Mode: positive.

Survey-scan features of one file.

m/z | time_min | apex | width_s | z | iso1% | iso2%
560.393 | 13.66 | 7.8e1 | 9 | - | - | -
377.161 | 13.66 | 5.7e1 | 21 | - | - | -
447.269 | 13.67 | 5.4e1 | 5 | - | - | -
761.464 | 13.67 | 4.8e1 | 4 | - | - | -
600.421 | 13.67 | 1.3e2 | 7 | - | - | -
906.483 | 13.67 | 6.5e1 | 4 | - | - | -
140.994 | 13.67 | 6.4e1 | 16 | - | - | -
543.370 | 13.67 | 6.0e1 | 18 | - | - | -
487.299 | 13.67 | 5.8e1 | 8 | - | - | -
595.253 | 13.67 | 5.7e1 | 18 | - | - | -
691.280 | 13.67 | 5.4e1 | 3 | - | - | -
845.493 | 13.67 | 5.2e1 | 3 | - | - | -
865.469 | 13.67 | 4.9e1 | 9 | - | - | -
623.277 | 13.68 | 9.2e1 | 17 | 1 | 48 | -
711.435 | 13.68 | 7.1e1 | 8 | 1 | 62 | -
793.470 | 13.68 | 6.7e1 | 18 | - | - | -
794.446 | 13.68 | 6.3e1 | 5 | - | - | -
632.387 | 13.68 | 5.3e1 | 4 | - | - | -
654.265 | 13.69 | 9.3e1 | 35 | - | - | -
635.420 | 13.70 | 5.3e1 | 9 | - | - | -
686.277 | 13.70 | 4.9e1 | 22 | - | - | -
561.385 | 13.70 | 4.7e1 | 4 | - | - | -
707.277 | 13.71 | 5.3e1 | 6 | - | - | -
691.407 | 13.71 | 4.7e1 | 6 | - | - | -
721.364 | 13.72 | 1.3e2 | 9 | - | - | -
637.258 | 13.72 | 8.5e1 | 16 | - | - | -
621.268 | 13.72 | 8.4e1 | 4 | - | - | -
895.267 | 13.72 | 8.3e1 | 4 | - | - | -
606.249 | 13.72 | 7.8e1 | 6 | - | - | -
699.418 | 13.72 | 4.3e1 | 4 | - | - | -
749.331 | 13.72 | 1.3e2 | 18 | - | - | -
738.471 | 13.72 | 1.2e2 | 19 | - | - | -
376.661 | 13.72 | 8.3e1 | 9 | - | - | -
669.262 | 13.72 | 8.1e1 | 9 | - | - | -
785.311 | 13.72 | 7.9e1 | 9 | - | - | -
751.319 | 13.72 | 7.0e1 | 4 | - | - | -
659.283 | 13.72 | 7.0e1 | 3 | - | - | -
609.266 | 13.72 | 6.9e1 | 4 | - | - | -
145.953 | 13.72 | 5.5e1 | 45 | - | - | -
447.263 | 13.72 | 5.2e1 | 6 | - | - | -
687.278 | 13.73 | 1.4e2 | 14 | - | - | -
706.292 | 13.73 | 5.1e1 | 5 | - | - | -
443.225 | 13.73 | 4.8e1 | 7 | - | - | -
795.341 | 13.74 | 1.4e2 | 11 | - | - | -
138.976 | 13.74 | 8.2e1 | 14 | - | - | -
722.363 | 13.75 | 1.0e2 | 5 | 2 | 51 | -
725.462 | 13.75 | 5.6e1 | 4 | - | - | -
742.330 | 13.75 | 4.6e1 | 2 | - | - | -
245.877 | 13.75 | 4.4e1 | 9 | - | - | -
688.274 | 13.76 | 8.1e1 | 12 | - | - | -
138.978 | 13.76 | 8.0e1 | 5 | - | - | -
711.445 | 13.76 | 7.7e1 | 5 | - | - | -
675.396 | 13.77 | 1.4e2 | 7 | - | - | -
694.408 | 13.77 | 9.3e1 | 4 | 1 | 49 | -
690.273 | 13.77 | 5.3e1 | 17 | - | - | -
470.273 | 13.77 | 1.1e2 | 7 | 1 | 32 | -
487.306 | 13.77 | 6.7e1 | 5 | - | - | -
719.278 | 13.77 | 6.7e1 | 8 | - | - | -
771.494 | 13.77 | 5.4e1 | 6 | - | - | -
307.222 | 13.77 | 5.2e1 | 7 | - | - | -
489.341 | 13.77 | 4.3e1 | 5 | - | - | -
769.481 | 13.77 | 4.3e1 | 5 | - | - | -
797.343 | 13.78 | 7.4e1 | 7 | - | - | -
376.658 | 13.78 | 5.7e1 | 4 | - | - | -
699.401 | 13.78 | 4.6e1 | 5 | - | - | -
606.240 | 13.79 | 5.1e1 | 4 | - | - | -
798.482 | 13.79 | 5.1e1 | 6 | - | - | -
753.273 | 13.80 | 1.2e2 | 17 | - | - | -
631.381 | 13.80 | 7.9e1 | 4 | - | - | -
787.485 | 13.80 | 6.4e1 | 19 | - | - | -
787.315 | 13.80 | 5.3e1 | 4 | - | - | -
803.493 | 13.80 | 4.6e1 | 4 | - | - | -
703.280 | 13.81 | 1.1e2 | 8 | 1 | 67 | -
752.502 | 13.81 | 8.3e1 | 21 | - | - | -
645.416 | 13.81 | 4.8e1 | 7 | - | - | -
732.549 | 13.81 | 4.3e1 | 8 | - | - | -
719.433 | 13.81 | 4.2e1 | 7 | - | - | -
399.254 | 13.82 | 6.9e1 | 4 | - | - | -
641.435 | 13.82 | 4.7e1 | 6 | - | - | -
383.252 | 13.83 | 1.2e2 | 12 | - | - | -
625.437 | 13.83 | 7.8e1 | 12 | - | - | -
707.296 | 13.83 | 7.1e1 | 10 | - | - | -
602.420 | 13.83 | 4.4e1 | 7 | - | - | -
497.297 | 13.83 | 8.4e1 | 3 | - | - | -
632.401 | 13.83 | 8.0e1 | 3 | - | - | -
654.271 | 13.83 | 6.6e1 | 13 | - | - | -
723.294 | 13.83 | 5.0e1 | 7 | - | - | -
704.284 | 13.83 | 4.7e1 | 3 | - | - | -
651.408 | 13.84 | 5.7e1 | 10 | - | - | -
415.196 | 13.84 | 5.2e1 | 4 | - | - | -
382.240 | 13.85 | 4.3e1 | 8 | - | - | -
597.389 | 13.86 | 7.9e1 | 9 | - | - | -
381.230 | 13.86 | 4.3e1 | 4 | - | - | -
181.118 | 13.86 | 4.3e1 | 8 | - | - | -
435.278 | 13.86 | 4.2e1 | 9 | - | - | -
497.306 | 13.87 | 7.4e1 | 6 | - | - | -
708.290 | 13.87 | 4.2e1 | 5 | - | - | -
641.277 | 13.88 | 6.5e1 | 7 | - | - | -
583.409 | 13.88 | 6.8e1 | 8 | - | - | -
665.394 | 13.88 | 6.2e1 | 10 | - | - | -
